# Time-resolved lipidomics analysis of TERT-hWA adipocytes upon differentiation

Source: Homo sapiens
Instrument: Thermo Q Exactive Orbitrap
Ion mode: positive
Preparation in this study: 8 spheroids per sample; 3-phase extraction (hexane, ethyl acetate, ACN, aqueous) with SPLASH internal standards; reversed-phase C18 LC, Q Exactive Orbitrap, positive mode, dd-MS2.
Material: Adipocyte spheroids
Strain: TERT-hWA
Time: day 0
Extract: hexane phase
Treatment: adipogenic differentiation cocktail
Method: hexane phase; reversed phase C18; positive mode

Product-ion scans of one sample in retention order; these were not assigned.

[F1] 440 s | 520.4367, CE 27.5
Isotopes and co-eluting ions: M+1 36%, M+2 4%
74.0972 | 100
89.0603 | 3
97.0060 | 9
97.0095 | 5
102.1282 | 3
248.8830 | 6
269.1248 | 3
316.8703 | 3
500.2668 | 3
517.6812 | 3

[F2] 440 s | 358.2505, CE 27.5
91.0549 | 100
97.0060 | 26
149.0236 | 51
159.0208 | 14
164.9209 | 96
209.0813 | 22
215.0838 | 39
222.8796 | 56
232.9083 | 23
275.1410 | 24

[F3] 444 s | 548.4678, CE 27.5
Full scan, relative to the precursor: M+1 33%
80.9486 | 7
82.9457 | 7
90.9774 | 7
97.0064 | 7
102.1283 | 100
216.9230 | 17
218.9201 | 13
226.9518 | 10
391.2048 | 4
460.3219 | 7

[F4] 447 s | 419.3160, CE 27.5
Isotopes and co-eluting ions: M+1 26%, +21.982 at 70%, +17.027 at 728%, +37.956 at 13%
57.0708 | 53
65.9387 | 44
71.0863 | 100
85.1019 | 54
97.0066 | 15
149.0237 | 75
164.9204 | 19
167.0341 | 11
191.0706 | 11
209.0813 | 15

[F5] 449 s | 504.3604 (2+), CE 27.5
96.9223 | 16
97.0086 | 24
164.9210 | 20
232.8970 | 17
232.9082 | 100
300.8960 | 80
347.1773 | 58
403.2394 | 25
407.2350 | 17
463.2995 | 15

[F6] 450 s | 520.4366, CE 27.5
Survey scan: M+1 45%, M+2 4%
74.0972 | 100
90.9773 | 2
97.0059 | 7
97.0092 | 4
105.0653 | 2
153.1909 | 2
248.8829 | 5
274.3406 | 2
275.0334 | 2
473.9895 | 2

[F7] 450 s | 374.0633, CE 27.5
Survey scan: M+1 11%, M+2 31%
66.0088 | 100
66.0108 | 13
97.0067 | 36
98.9847 | 49
102.8731 | 10
135.1051 | 10
159.0423 | 11
184.1623 | 10
213.1858 | 12
284.1747 | 10

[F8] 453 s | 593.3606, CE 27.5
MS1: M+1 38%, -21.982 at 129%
66.0104 | 18
97.0081 | 5
427.2004 | 2
536.2908 | 100
536.3328 | 3
537.2990 | 74
537.3414 | 3
577.3171 | 3
578.3264 | 3
593.3607 | 5

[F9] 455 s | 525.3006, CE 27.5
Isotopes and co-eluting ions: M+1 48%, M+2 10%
97.0081 | 3
241.1214 | 1
249.2750 | 1
484.3492 | 1
495.4899 | 1
510.2775 | 1
525.3011 | 100

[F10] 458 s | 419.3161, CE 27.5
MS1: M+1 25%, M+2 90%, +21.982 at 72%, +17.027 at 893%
57.0708 | 38
71.0863 | 100
85.1019 | 61
90.9774 | 7
97.0081 | 19
149.0237 | 69
164.9211 | 16
191.0707 | 13
209.0816 | 13
222.8801 | 11

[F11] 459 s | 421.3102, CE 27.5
62.9825 | 2
65.9739 | 11
80.9486 | 39
90.9773 | 39
97.0067 | 4
158.9643 | 28
216.9230 | 24
226.9518 | 13
365.2488 | 4
421.3114 | 100

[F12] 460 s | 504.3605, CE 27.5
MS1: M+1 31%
96.9226 | 18
97.0077 | 42
164.9207 | 30
232.9081 | 100
300.8959 | 72
340.8665 | 9
347.1776 | 66
403.2394 | 17
407.2347 | 21
463.2978 | 10

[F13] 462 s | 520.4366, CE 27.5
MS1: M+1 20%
60.0816 | 5
74.0972 | 100
89.0603 | 4
97.0064 | 10
102.1281 | 4
295.1569 | 3
452.7679 | 4
512.9765 | 4

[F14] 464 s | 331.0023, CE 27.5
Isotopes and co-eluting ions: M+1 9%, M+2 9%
66.0061 | 6
66.0081 | 15
80.9486 | 8
97.0068 | 6
98.9848 | 100
159.0420 | 22
174.9924 | 5
176.9895 | 11
204.9134 | 4
237.0466 | 4

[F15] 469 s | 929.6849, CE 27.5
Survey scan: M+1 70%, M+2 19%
65.9730 | 19
90.9774 | 2
97.0079 | 6
189.0161 | 4
226.9519 | 4
329.1729 | 13
469.2951 | 2
469.3298 | 94
483.3455 | 100
510.3576 | 2

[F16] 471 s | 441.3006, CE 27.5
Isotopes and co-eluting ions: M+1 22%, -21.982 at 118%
54.9120 | 3
57.0708 | 4
90.9773 | 17
97.0073 | 11
121.9849 | 3
158.9644 | 7
189.0178 | 3
315.1570 | 6
395.2953 | 18
441.3005 | 100

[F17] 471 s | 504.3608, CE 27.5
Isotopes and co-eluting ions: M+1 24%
96.9224 | 11
97.0076 | 31
164.9209 | 23
232.9083 | 100
300.8963 | 45
347.1775 | 42
407.2350 | 11
424.0370 | 7
448.2552 | 9
463.2988 | 9

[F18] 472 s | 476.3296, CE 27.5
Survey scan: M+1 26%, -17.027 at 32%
66.0018 | 39
66.0038 | 8
90.9772 | 12
97.0056 | 7
97.0085 | 11
291.1152 | 13
347.1774 | 100
403.2397 | 23
407.2346 | 25
463.2985 | 10

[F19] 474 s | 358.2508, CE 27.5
66.0173 | 78
91.0549 | 70
97.0054 | 12
97.0086 | 13
149.0237 | 37
164.9209 | 100
215.0835 | 47
222.8794 | 54
232.9082 | 15
275.1416 | 14

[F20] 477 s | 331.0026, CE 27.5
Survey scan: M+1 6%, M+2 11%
80.9486 | 8
97.0078 | 5
98.9847 | 100
159.0420 | 23
174.9927 | 6
176.9898 | 14
204.9135 | 3
215.0836 | 3
216.0876 | 3
275.1397 | 3

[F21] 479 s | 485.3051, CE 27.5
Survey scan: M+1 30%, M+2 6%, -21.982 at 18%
89.0605 | 42
97.0057 | 66
97.0089 | 90
130.9168 | 39
164.9211 | 100
205.9306 | 39
222.8790 | 85
261.9748 | 43
316.7543 | 40
459.3729 | 42

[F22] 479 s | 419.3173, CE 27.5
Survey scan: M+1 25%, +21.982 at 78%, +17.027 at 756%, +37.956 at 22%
57.0708 | 45
71.0863 | 100
80.9485 | 7
85.1018 | 57
97.0064 | 9
102.9853 | 24
120.9958 | 44
149.0229 | 49
164.9207 | 16
307.1087 | 6

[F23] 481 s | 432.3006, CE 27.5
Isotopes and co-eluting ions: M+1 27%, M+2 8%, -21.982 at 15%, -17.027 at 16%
89.0603 | 3
90.9773 | 13
97.0068 | 4
158.9643 | 9
159.9677 | 3
226.9521 | 3
227.9553 | 3
306.8520 | 6
417.2771 | 49
432.3008 | 100

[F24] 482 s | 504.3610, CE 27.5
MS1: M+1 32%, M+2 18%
96.9225 | 13
97.0086 | 22
128.9538 | 8
164.9207 | 24
232.9082 | 100
300.8960 | 66
347.1772 | 60
403.2408 | 15
407.2353 | 10
439.8324 | 7

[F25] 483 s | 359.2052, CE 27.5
91.0549 | 6
96.9223 | 7
97.0059 | 12
128.9539 | 4
164.9209 | 100
211.1129 | 3
212.0672 | 3
222.8797 | 46
232.9088 | 14
313.7048 | 3

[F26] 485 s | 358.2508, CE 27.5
57.0708 | 14
91.0548 | 100
97.0049 | 18
97.0083 | 47
149.0238 | 46
164.9207 | 93
215.0837 | 44
222.8792 | 61
232.9083 | 14
275.1416 | 20

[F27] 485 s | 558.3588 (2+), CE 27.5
89.0604 | 3
90.9773 | 5
97.0071 | 6
158.9644 | 6
216.9230 | 3
218.9202 | 14
226.9520 | 16
306.8522 | 3
513.3013 | 100
513.3405 | 3

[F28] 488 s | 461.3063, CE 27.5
57.0708 | 81
71.0863 | 92
85.1019 | 100
99.1174 | 14
149.0237 | 49
167.0344 | 4
191.0706 | 8
209.0811 | 8
405.2424 | 3
461.3060 | 59

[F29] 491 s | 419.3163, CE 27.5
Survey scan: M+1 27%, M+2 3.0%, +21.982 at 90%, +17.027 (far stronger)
57.0708 | 42
65.9385 | 36
65.9405 | 26
71.0863 | 100
85.1019 | 49
97.0087 | 9
149.0237 | 54
164.9208 | 30
209.0811 | 12
224.8764 | 8

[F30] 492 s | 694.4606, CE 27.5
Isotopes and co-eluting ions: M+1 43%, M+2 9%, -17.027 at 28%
218.9202 | 37
226.9519 | 61
415.2047 | 33
491.2355 | 27
509.2461 | 32
547.2971 | 32
565.3085 | 100
603.3595 | 23
621.3717 | 87
677.4340 | 30

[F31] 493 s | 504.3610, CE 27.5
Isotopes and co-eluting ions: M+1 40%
66.0010 | 10
66.0028 | 69
96.9225 | 17
97.0060 | 19
97.0094 | 10
164.9210 | 25
232.9084 | 100
300.8956 | 50
347.1772 | 45
407.2354 | 9

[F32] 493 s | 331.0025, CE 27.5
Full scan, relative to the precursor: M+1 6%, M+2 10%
65.8943 | 21
80.9485 | 7
97.0086 | 5
98.9848 | 100
100.9891 | 3
159.0420 | 21
164.9213 | 3
174.9927 | 6
176.9896 | 11
216.0874 | 4

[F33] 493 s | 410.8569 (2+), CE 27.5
66.2916 | 41
80.9486 | 100
90.9773 | 54
97.0063 | 11
158.9644 | 36
206.8942 | 23
216.9232 | 98
226.9519 | 17
327.0784 | 35
369.1263 | 28

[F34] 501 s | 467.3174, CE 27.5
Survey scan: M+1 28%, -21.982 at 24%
51.9241 | 5
53.9658 | 4
74.0972 | 4
80.1072 | 4
80.9486 | 6
97.0054 | 6
97.0087 | 13
164.9221 | 4
256.8903 | 4
467.3176 | 100

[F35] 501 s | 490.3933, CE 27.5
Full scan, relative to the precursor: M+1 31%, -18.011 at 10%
80.9486 | 17
82.9433 | 11
82.9456 | 57
90.9773 | 95
97.0066 | 51
158.9644 | 100
218.9199 | 100
226.9521 | 85
306.8527 | 42
454.9570 | 13

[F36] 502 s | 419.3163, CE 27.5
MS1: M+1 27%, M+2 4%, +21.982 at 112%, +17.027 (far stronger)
57.0708 | 58
71.0863 | 100
85.1019 | 63
97.0070 | 20
149.0235 | 68
164.9210 | 20
167.0342 | 8
209.0815 | 14
222.8799 | 10
335.6659 | 6

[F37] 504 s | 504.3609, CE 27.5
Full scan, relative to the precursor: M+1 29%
66.0020 | 60
96.9223 | 11
97.0070 | 19
164.9206 | 26
232.9080 | 100
291.1147 | 6
300.8953 | 57
347.1769 | 34
403.2403 | 8
407.2360 | 10

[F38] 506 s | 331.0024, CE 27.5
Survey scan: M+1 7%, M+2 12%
80.9486 | 5
97.0085 | 7
98.9847 | 100
116.9952 | 3
159.0421 | 26
164.9210 | 3
174.9927 | 7
176.9896 | 15
204.9136 | 4
237.0475 | 3

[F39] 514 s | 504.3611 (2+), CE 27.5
96.9223 | 14
97.0068 | 14
164.9208 | 14
232.9082 | 100
300.8960 | 78
347.1777 | 40
368.8834 | 9
403.2393 | 21
407.2362 | 7
463.2979 | 13

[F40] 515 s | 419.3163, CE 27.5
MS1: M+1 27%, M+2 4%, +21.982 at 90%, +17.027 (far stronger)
57.0708 | 45
71.0863 | 100
80.9486 | 8
85.1018 | 50
97.0072 | 37
149.0236 | 54
164.9210 | 27
167.0341 | 10
209.0811 | 10
282.8358 | 10

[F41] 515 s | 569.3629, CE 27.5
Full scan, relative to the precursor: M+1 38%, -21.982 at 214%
57.0708 | 23
97.0066 | 38
161.0966 | 19
265.8736 | 14
422.9241 | 15
455.2571 | 16
457.2742 | 29
511.3232 | 71
513.3378 | 97
569.3572 | 100

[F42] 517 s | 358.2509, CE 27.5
91.0549 | 87
96.9224 | 12
97.0067 | 27
149.0235 | 58
159.0207 | 21
164.9209 | 100
215.0837 | 47
222.8793 | 64
232.9084 | 12
275.1412 | 16

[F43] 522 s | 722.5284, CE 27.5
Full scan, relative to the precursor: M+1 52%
65.9710 | 21
97.0072 | 7
128.9540 | 3
219.1747 | 17
453.2193 | 5
509.2830 | 71
565.3451 | 100
565.3908 | 4
621.4082 | 67
677.4702 | 32

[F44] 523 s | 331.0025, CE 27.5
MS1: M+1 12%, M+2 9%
80.9486 | 10
90.9772 | 2
97.0081 | 6
98.9848 | 100
116.9952 | 5
159.0421 | 26
174.9924 | 7
176.9897 | 11
204.9137 | 3
215.0832 | 4

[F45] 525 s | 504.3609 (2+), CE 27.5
96.9224 | 15
97.0056 | 8
97.0089 | 11
164.9207 | 20
232.9083 | 100
242.9267 | 7
300.8961 | 90
347.1775 | 36
403.2408 | 24
459.3011 | 7

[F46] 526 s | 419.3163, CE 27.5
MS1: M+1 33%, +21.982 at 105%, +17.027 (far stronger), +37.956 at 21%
57.0708 | 44
71.0863 | 100
85.1019 | 48
97.0056 | 7
97.0085 | 11
149.0235 | 64
164.9207 | 16
209.0815 | 15
222.8789 | 12
232.9079 | 6

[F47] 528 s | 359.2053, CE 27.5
65.8917 | 49
80.9484 | 5
91.0548 | 6
96.9223 | 11
97.0075 | 17
164.9209 | 100
222.8794 | 68
232.9084 | 19
251.1337 | 4
315.7446 | 4

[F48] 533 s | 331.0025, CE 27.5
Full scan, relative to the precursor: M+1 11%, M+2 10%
66.0165 | 17
80.9485 | 8
97.0066 | 5
98.9848 | 100
100.9891 | 5
159.0214 | 3
159.0421 | 26
174.9927 | 9
176.9896 | 9
204.9135 | 3

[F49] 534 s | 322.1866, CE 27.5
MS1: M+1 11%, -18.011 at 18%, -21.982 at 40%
57.9875 | 34
89.0605 | 38
97.0072 | 85
101.0599 | 34
128.9538 | 60
135.8906 | 31
143.0709 | 39
157.0500 | 54
187.0969 | 100
299.0633 | 33

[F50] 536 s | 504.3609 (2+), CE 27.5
96.9223 | 11
97.0059 | 9
97.0091 | 8
164.9209 | 17
232.9081 | 100
300.8959 | 90
347.1778 | 26
368.8837 | 9
403.2404 | 18
407.2345 | 6

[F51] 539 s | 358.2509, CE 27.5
91.0549 | 100
97.0059 | 22
97.0091 | 18
149.0235 | 44
164.9209 | 79
215.0837 | 50
222.8792 | 66
232.9085 | 20
275.1413 | 15
331.2036 | 13

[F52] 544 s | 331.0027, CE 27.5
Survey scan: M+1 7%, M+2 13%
80.9484 | 8
97.0068 | 7
98.9847 | 100
100.9889 | 2
159.0207 | 3
159.0420 | 30
174.9925 | 7
176.9895 | 12
204.9133 | 3
237.0468 | 3

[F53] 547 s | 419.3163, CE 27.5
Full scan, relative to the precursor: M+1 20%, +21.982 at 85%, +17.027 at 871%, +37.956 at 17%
57.0707 | 45
71.0864 | 100
85.1019 | 59
97.0073 | 20
127.1485 | 7
149.0236 | 68
164.9208 | 29
167.0338 | 9
191.0707 | 11
209.0812 | 18

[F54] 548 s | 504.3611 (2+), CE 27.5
96.9223 | 11
97.0054 | 9
97.0088 | 13
151.0966 | 28
164.9205 | 21
232.9081 | 100
300.8958 | 72
347.1775 | 30
368.8826 | 8
403.2400 | 14

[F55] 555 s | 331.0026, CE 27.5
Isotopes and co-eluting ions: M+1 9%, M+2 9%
66.0157 | 13
66.0177 | 6
80.9486 | 7
97.0075 | 6
98.9847 | 100
100.9889 | 3
159.0420 | 32
174.9925 | 8
176.9897 | 15
215.0837 | 3

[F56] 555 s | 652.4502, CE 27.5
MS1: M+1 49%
55.0296 | 5
97.0056 | 8
97.0090 | 6
226.9519 | 7
439.2040 | 16
495.2668 | 100
551.3298 | 52
555.3228 | 10
607.3915 | 17
611.3864 | 8

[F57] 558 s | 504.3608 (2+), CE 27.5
89.0604 | 23
96.9224 | 15
97.0079 | 13
151.0968 | 82
164.9208 | 12
232.8969 | 15
232.9080 | 100
300.8958 | 96
347.1779 | 32
403.2407 | 24

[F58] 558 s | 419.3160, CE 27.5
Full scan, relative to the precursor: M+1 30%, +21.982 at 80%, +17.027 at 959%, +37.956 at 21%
57.0708 | 43
66.0172 | 67
71.0863 | 100
85.1019 | 41
97.0054 | 11
97.0087 | 15
147.9986 | 9
149.0236 | 69
164.9211 | 20
222.8799 | 12

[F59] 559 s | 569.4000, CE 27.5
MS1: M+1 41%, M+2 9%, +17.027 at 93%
57.0708 | 36
161.0965 | 9
309.1852 | 8
401.2119 | 14
455.2593 | 19
457.2747 | 43
497.3054 | 13
511.3216 | 23
513.3375 | 100
569.4041 | 7

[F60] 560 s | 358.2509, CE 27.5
91.0549 | 100
97.0069 | 24
149.0237 | 42
159.0207 | 15
164.9208 | 90
215.0838 | 44
222.8794 | 51
232.9084 | 17
275.1406 | 18
325.6947 | 10

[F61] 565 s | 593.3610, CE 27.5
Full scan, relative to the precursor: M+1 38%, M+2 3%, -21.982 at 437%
65.9271 | 2
65.9291 | 4
97.0057 | 2
97.0091 | 1
230.0476 | 1
305.1394 | 1
306.1422 | 1
315.3513 | 1
578.3386 | 1
593.3613 | 100

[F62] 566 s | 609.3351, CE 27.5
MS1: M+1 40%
80.9485 | 10
97.0066 | 48
97.1181 | 10
165.0713 | 10
181.1583 | 11
196.1868 | 9
216.9227 | 16
282.2797 | 16
304.7851 | 10
609.3363 | 100

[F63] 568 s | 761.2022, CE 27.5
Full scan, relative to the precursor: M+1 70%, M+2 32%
90.9772 | 23
91.0580 | 31
158.9642 | 25
216.9229 | 65
223.0643 | 19
226.9517 | 100
285.0102 | 16
300.0621 | 18
355.0704 | 38
356.0707 | 40

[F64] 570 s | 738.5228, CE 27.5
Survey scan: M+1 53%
71.9360 | 4
90.9773 | 2
97.0075 | 6
226.9516 | 1
229.1202 | 2
479.2339 | 3
535.2975 | 5
591.3605 | 18
647.4232 | 100
647.4807 | 2

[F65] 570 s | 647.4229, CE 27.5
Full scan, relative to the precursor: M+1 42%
57.0706 | 1
66.0080 | 9
71.9339 | 2
71.9361 | 4
97.0056 | 2
97.0086 | 2
423.1730 | 3
479.2346 | 7
535.2985 | 3
647.4232 | 100

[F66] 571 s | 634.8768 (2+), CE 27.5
88.0763 | 1
88.1127 | 6
90.9771 | 9
97.0062 | 1
158.9643 | 20
226.9518 | 100
294.9393 | 3
362.9272 | 7
593.3587 | 2
1009.0188 | 1

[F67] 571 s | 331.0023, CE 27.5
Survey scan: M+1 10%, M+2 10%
66.0136 | 4
66.0156 | 14
80.9484 | 5
97.0078 | 5
98.9847 | 100
100.9890 | 4
159.0420 | 23
174.9925 | 5
176.9896 | 13
204.9132 | 4

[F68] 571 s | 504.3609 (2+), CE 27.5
96.9224 | 15
97.0054 | 16
97.0089 | 23
151.0969 | 25
164.9206 | 17
232.8972 | 14
232.9081 | 99
300.8958 | 100
347.1777 | 33
403.2401 | 21

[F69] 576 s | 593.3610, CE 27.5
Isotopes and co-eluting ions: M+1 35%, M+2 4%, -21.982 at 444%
65.9275 | 2
65.9289 | 3
71.0862 | 4
97.0074 | 5
305.1386 | 4
306.1423 | 2
365.1973 | 3
366.1986 | 2
578.3378 | 2
593.3610 | 100

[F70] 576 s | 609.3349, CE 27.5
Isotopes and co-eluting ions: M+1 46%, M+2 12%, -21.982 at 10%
62.9399 | 34
97.0085 | 100
149.0450 | 29
157.0939 | 30
194.9223 | 25
281.2956 | 30
290.7347 | 28
294.2304 | 28
609.3313 | 39

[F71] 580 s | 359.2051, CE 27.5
80.9485 | 6
96.9223 | 13
97.0058 | 5
97.0086 | 8
107.9674 | 6
123.0421 | 4
149.0236 | 4
164.9208 | 100
222.8794 | 56
232.9080 | 21

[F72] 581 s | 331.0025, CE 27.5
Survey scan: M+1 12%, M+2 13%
66.0123 | 4
66.0143 | 14
80.9485 | 6
97.0071 | 5
98.9847 | 100
159.0420 | 29
174.9923 | 7
176.9894 | 11
215.0836 | 3
237.0472 | 3

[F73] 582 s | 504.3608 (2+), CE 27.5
96.9223 | 13
97.0064 | 11
164.9209 | 15
232.9082 | 100
299.0623 | 9
300.0629 | 13
300.8956 | 89
347.1769 | 23
368.8842 | 9
403.2397 | 19

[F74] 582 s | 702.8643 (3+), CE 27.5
158.9643 | 10
177.1125 | 3
226.9519 | 100
294.9394 | 7
355.0708 | 3
356.0710 | 4
357.0696 | 3
358.0705 | 3
362.9266 | 20
430.9153 | 4

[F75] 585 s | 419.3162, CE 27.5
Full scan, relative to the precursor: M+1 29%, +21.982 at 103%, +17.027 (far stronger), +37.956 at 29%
57.0708 | 38
71.0863 | 100
80.9487 | 8
85.1019 | 38
97.0078 | 14
149.0237 | 47
164.9208 | 15
191.0710 | 9
209.0816 | 7
335.9589 | 6

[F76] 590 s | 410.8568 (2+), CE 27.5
66.4096 | 28
66.4115 | 11
80.9486 | 100
90.9773 | 44
97.0071 | 15
158.9645 | 23
206.8945 | 25
216.9231 | 90
327.0785 | 45
369.1259 | 25

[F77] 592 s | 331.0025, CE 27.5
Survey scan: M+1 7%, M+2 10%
80.9486 | 6
97.0060 | 6
98.9848 | 100
100.9890 | 3
116.9951 | 3
159.0207 | 2
159.0420 | 27
174.9926 | 7
176.9896 | 13
237.0472 | 3

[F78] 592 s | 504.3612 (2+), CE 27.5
96.9224 | 11
97.0084 | 9
164.9208 | 15
232.9082 | 100
300.8958 | 74
347.1779 | 24
368.8835 | 12
403.2397 | 17
407.2367 | 9
775.8679 | 6

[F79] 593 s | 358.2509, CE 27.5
91.0549 | 81
96.9226 | 12
97.0084 | 36
149.0237 | 49
164.9209 | 100
215.0834 | 52
222.8795 | 35
232.9084 | 18
275.1412 | 15
331.6769 | 9

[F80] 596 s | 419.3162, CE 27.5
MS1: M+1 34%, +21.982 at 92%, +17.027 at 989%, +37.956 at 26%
57.0708 | 55
71.0863 | 100
80.9484 | 11
85.1019 | 69
97.0057 | 12
97.0089 | 18
149.0237 | 83
164.9208 | 21
209.0809 | 17
224.8758 | 9

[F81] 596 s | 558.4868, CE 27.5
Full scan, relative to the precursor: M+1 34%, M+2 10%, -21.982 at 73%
62.0540 | 5
82.9455 | 7
90.9772 | 6
97.0061 | 9
158.9640 | 12
191.2353 | 3
218.9203 | 20
226.9516 | 20
556.3160 | 3
558.4867 | 100

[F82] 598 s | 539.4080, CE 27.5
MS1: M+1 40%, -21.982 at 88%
59.9341 | 5
80.9486 | 3
97.0076 | 10
216.9236 | 4
254.2174 | 3
299.0624 | 5
300.0627 | 7
357.2038 | 4
530.5715 | 4
539.4079 | 100

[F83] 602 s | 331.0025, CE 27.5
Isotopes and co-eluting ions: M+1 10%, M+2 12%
80.9486 | 9
97.0068 | 9
98.9848 | 100
100.9890 | 3
116.9953 | 2
159.0421 | 27
164.9210 | 2
174.9924 | 7
176.9898 | 15
204.9138 | 2

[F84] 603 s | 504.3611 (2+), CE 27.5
97.0060 | 12
164.9208 | 14
232.8972 | 16
232.9081 | 100
300.8957 | 94
347.1774 | 47
368.8838 | 12
403.2398 | 29
459.3025 | 8
519.3634 | 7

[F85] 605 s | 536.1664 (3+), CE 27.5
167.0557 | 17
209.1027 | 8
216.9234 | 9
239.0954 | 12
262.2534 | 15
299.0622 | 100
341.1092 | 14
344.9767 | 11
359.0294 | 13
415.0375 | 27

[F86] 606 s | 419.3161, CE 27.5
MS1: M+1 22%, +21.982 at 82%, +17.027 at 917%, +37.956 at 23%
57.0708 | 42
71.0863 | 100
85.1019 | 54
97.0075 | 16
107.0498 | 9
149.0237 | 64
164.9207 | 15
167.0345 | 10
191.0707 | 7
209.0812 | 21

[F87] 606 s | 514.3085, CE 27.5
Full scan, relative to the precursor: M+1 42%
97.0079 | 1
106.9513 | 1
133.0862 | 1
174.9379 | 1
434.3610 | 1
458.2444 | 4
499.2855 | 13
499.3225 | 1
514.3088 | 100

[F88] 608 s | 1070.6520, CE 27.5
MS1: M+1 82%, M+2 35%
90.9773 | 83
97.0054 | 52
97.0088 | 80
158.9645 | 63
216.9230 | 41
226.9522 | 76
264.9306 | 31
309.2487 | 27
352.8979 | 26
513.3001 | 100

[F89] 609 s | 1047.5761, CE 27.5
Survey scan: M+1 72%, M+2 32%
90.9773 | 3
97.0084 | 2
158.9639 | 2
226.9524 | 3
535.2831 | 100
535.3142 | 1
535.3261 | 2
552.1987 | 1
576.3088 | 7
595.3406 | 17

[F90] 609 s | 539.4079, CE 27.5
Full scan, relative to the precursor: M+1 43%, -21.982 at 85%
59.9340 | 4
78.0880 | 4
90.9774 | 4
97.0070 | 14
115.9580 | 4
213.9884 | 4
251.1506 | 5
433.9196 | 5
490.9970 | 5
539.4078 | 100

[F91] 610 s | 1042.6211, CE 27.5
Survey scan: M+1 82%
97.0080 | 1
158.9645 | 1
226.9518 | 7
362.9261 | 3
401.1762 | 2
430.9153 | 3
457.2380 | 16
513.3012 | 100

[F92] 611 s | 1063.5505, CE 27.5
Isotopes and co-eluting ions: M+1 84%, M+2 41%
90.9773 | 75
97.0053 | 37
97.0086 | 100
158.9648 | 50
180.8325 | 28
226.9521 | 72
233.1920 | 29
522.1983 | 30
771.6687 | 30
1048.3590 | 29

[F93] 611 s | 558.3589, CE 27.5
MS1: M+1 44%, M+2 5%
90.9774 | 61
97.0072 | 100
158.9644 | 56
216.9227 | 26
218.9198 | 95
226.9519 | 85
284.9363 | 19
364.2552 | 19
552.9996 | 24
556.1725 | 21

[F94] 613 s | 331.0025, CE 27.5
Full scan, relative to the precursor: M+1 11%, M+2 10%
80.9486 | 4
97.0077 | 6
98.9848 | 100
100.9889 | 3
116.9951 | 2
159.0421 | 22
174.9924 | 4
176.9894 | 11
204.9134 | 3
237.0472 | 2

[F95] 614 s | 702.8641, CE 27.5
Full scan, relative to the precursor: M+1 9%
89.0604 | 4
90.9771 | 14
97.0082 | 4
115.8891 | 2
133.0863 | 7
158.9644 | 22
226.9519 | 100
253.9487 | 2
356.0720 | 3
362.9261 | 6

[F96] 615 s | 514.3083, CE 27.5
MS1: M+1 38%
57.0707 | 1
402.1796 | 1
457.2391 | 1
458.2435 | 6
499.2852 | 13
514.3090 | 100

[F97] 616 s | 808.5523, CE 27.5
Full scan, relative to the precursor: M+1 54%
97.0087 | 9
216.9230 | 13
233.1540 | 100
264.9288 | 10
461.3061 | 92
485.3065 | 13
496.2986 | 16
541.3691 | 92
559.3793 | 30
570.3707 | 17

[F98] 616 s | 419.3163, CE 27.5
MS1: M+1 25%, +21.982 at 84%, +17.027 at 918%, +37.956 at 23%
57.0708 | 49
71.0863 | 100
80.9485 | 10
85.1019 | 50
97.0052 | 10
97.0085 | 25
149.0237 | 72
164.9209 | 16
191.0707 | 22
209.0815 | 16

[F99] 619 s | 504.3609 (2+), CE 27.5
89.0603 | 8
96.9224 | 13
97.0057 | 8
97.0089 | 10
151.0968 | 9
164.9206 | 13
232.9082 | 100
300.8958 | 99
347.1779 | 30
403.2396 | 15

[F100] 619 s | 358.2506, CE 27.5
91.0548 | 100
97.0082 | 18
97.0941 | 11
98.9848 | 11
149.0238 | 34
164.9209 | 77
215.0835 | 47
222.8798 | 63
232.9083 | 21
275.1411 | 22

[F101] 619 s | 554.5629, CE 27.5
223.0643 | 23
232.9086 | 21
253.2644 | 42
254.2482 | 100
271.2751 | 71
281.2962 | 39
282.2795 | 96
299.3062 | 58
355.0702 | 22
509.5052 | 28

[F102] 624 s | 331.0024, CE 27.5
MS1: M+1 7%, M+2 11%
80.9486 | 4
97.0078 | 5
98.9847 | 100
116.9951 | 2
159.0209 | 2
159.0420 | 25
174.9927 | 6
176.9896 | 10
204.9134 | 3
237.0468 | 4

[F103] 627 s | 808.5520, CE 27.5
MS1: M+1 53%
216.9233 | 15
226.9521 | 13
233.1540 | 63
461.3055 | 28
485.3060 | 15
541.3687 | 100
559.3792 | 33
689.4587 | 26
717.4524 | 16
773.5141 | 23

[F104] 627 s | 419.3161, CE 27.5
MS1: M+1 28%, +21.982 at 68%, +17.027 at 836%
57.0708 | 44
71.0863 | 100
80.9485 | 7
85.1019 | 53
97.0075 | 25
107.0496 | 18
149.0236 | 46
164.9209 | 11
209.0813 | 10
224.8763 | 9

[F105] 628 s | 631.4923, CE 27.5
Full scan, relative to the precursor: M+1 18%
57.0708 | 100
58.0741 | 12
97.0057 | 23
97.0090 | 15
105.0702 | 9
165.0912 | 37
166.0942 | 9
216.9236 | 20
375.2299 | 9
393.3121 | 9

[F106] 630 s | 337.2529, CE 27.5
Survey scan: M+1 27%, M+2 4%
57.0708 | 100
58.9690 | 2
59.0500 | 3
97.0062 | 4
97.0089 | 3
129.1696 | 2
154.1703 | 2
173.9597 | 2
225.1282 | 5
337.2545 | 3

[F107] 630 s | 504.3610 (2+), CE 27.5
89.0604 | 15
96.9225 | 15
97.0073 | 15
151.0968 | 42
164.9209 | 13
232.8969 | 14
232.9081 | 98
300.8957 | 100
347.1777 | 36
403.2403 | 19

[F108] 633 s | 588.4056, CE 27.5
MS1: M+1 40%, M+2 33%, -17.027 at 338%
57.0707 | 21
66.0063 | 49
66.0083 | 100
97.0054 | 19
97.0087 | 35
248.8815 | 18
376.2986 | 14
459.2533 | 30
515.3156 | 34
571.3778 | 24

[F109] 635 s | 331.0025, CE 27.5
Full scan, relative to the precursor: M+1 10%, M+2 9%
80.9485 | 6
97.0064 | 7
98.9848 | 100
100.9890 | 2
116.9953 | 3
159.0420 | 23
174.9924 | 8
176.9896 | 15
215.0835 | 3
216.0869 | 3

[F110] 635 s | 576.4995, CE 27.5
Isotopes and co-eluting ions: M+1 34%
57.0708 | 41
71.0863 | 43
85.1019 | 27
97.0059 | 23
97.0091 | 16
99.1173 | 11
128.9537 | 11
149.0238 | 15
414.0357 | 11
576.4990 | 100

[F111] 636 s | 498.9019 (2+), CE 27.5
89.0604 | 1
90.9772 | 33
97.0060 | 2
158.9643 | 57
164.9208 | 1
226.9518 | 100

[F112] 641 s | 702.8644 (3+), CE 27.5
158.9645 | 10
177.1124 | 3
216.9224 | 2
226.9519 | 100
294.9395 | 7
355.0699 | 2
362.9268 | 20
430.9150 | 4
503.3086 | 1
679.8391 | 1

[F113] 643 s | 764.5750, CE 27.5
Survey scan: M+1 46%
60.0816 | 4
102.1283 | 100

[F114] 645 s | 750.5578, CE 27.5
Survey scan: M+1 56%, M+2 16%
88.0764 | 4
88.1128 | 100
216.9231 | 2
226.9517 | 1
495.2670 | 2
551.3289 | 2

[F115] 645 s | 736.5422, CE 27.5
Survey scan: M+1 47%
74.0972 | 100
97.0076 | 1
495.2675 | 2
551.3295 | 3
607.3926 | 1

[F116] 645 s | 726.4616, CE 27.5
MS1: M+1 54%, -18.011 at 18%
90.9773 | 2
97.0075 | 9
160.8482 | 1
216.9231 | 1
226.9523 | 2
228.8720 | 1
397.3284 | 1
685.4368 | 100
685.4871 | 1
726.4612 | 4

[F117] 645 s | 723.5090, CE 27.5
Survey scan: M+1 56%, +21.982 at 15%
59.0612 | 16
60.0565 | 38
60.0817 | 100
61.0769 | 48
61.0850 | 12
495.2671 | 40
496.2705 | 38
551.3291 | 22
552.3339 | 31
608.3956 | 28

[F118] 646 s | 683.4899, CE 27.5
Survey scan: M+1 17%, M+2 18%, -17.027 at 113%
97.0073 | 18
441.2099 | 17
496.2701 | 33
497.2734 | 100
498.2762 | 81
553.3360 | 54
554.3389 | 90
609.3980 | 19
610.4019 | 55
666.4663 | 19
